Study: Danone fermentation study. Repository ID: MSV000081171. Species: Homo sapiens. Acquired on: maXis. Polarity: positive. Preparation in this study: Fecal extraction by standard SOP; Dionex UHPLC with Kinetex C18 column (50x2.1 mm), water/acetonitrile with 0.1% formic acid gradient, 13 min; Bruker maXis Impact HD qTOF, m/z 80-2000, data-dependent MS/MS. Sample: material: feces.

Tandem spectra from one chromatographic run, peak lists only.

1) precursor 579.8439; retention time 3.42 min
strong (>30%): 579.850 571.833 571.335 568.843 337.109 276.158 177.113 166.093 133.084 89.058

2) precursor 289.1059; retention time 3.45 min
strong (>30%): 289.108 166.086
medium (5-30%): 273.198 272.155 256.820 244.097 231.062 199.042 175.162 105.033

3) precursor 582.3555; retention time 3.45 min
strong (>30%): 267.155 221.140 199.128 177.112 155.100 133.085 89.056
medium (5-30%): 580.175 338.105 337.101

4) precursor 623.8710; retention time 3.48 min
strong (>30%): 623.873 622.042 621.393 615.359 612.876 188.103 177.113 133.085 89.059
medium (5-30%): 613.389

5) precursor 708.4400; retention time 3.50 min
strong (>30%): 708.443 706.461 365.136 101.058
medium (5-30%): 705.374 691.408 367.205 367.142 175.115 133.085

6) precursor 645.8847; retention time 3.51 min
strong (>30%): 645.887 643.908 637.883 637.377 337.105 335.177 149.061 89.058
medium (5-30%): 634.893 133.087

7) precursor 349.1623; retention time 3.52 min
strong (>30%): 349.161
medium (5-30%): 340.222 303.189 258.071 251.123 190.063 182.054 169.058 154.940 127.110

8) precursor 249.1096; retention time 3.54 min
strong (>30%): 249.108
medium (5-30%): 236.113 180.006 175.121 163.962 163.039 162.090 120.077 90.056 87.042

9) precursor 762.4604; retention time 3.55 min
strong (>30%): 430.333
medium (5-30%): 449.348 448.340 432.338 431.337

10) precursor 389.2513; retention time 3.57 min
strong (>30%): 389.253
weak (<5%): 387.208 373.183 355.097 337.110 227.077 215.072 133.084 105.036 89.063

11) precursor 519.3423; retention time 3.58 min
strong (>30%): 519.342 389.288 388.284
medium (5-30%): 517.278 516.275 502.303 443.276 429.312 370.276
weak (<5%): 484.314

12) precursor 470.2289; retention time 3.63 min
strong (>30%): 470.231 346.146 345.149
medium (5-30%): 468.323 467.257 451.284 431.319 243.090 207.116 198.072
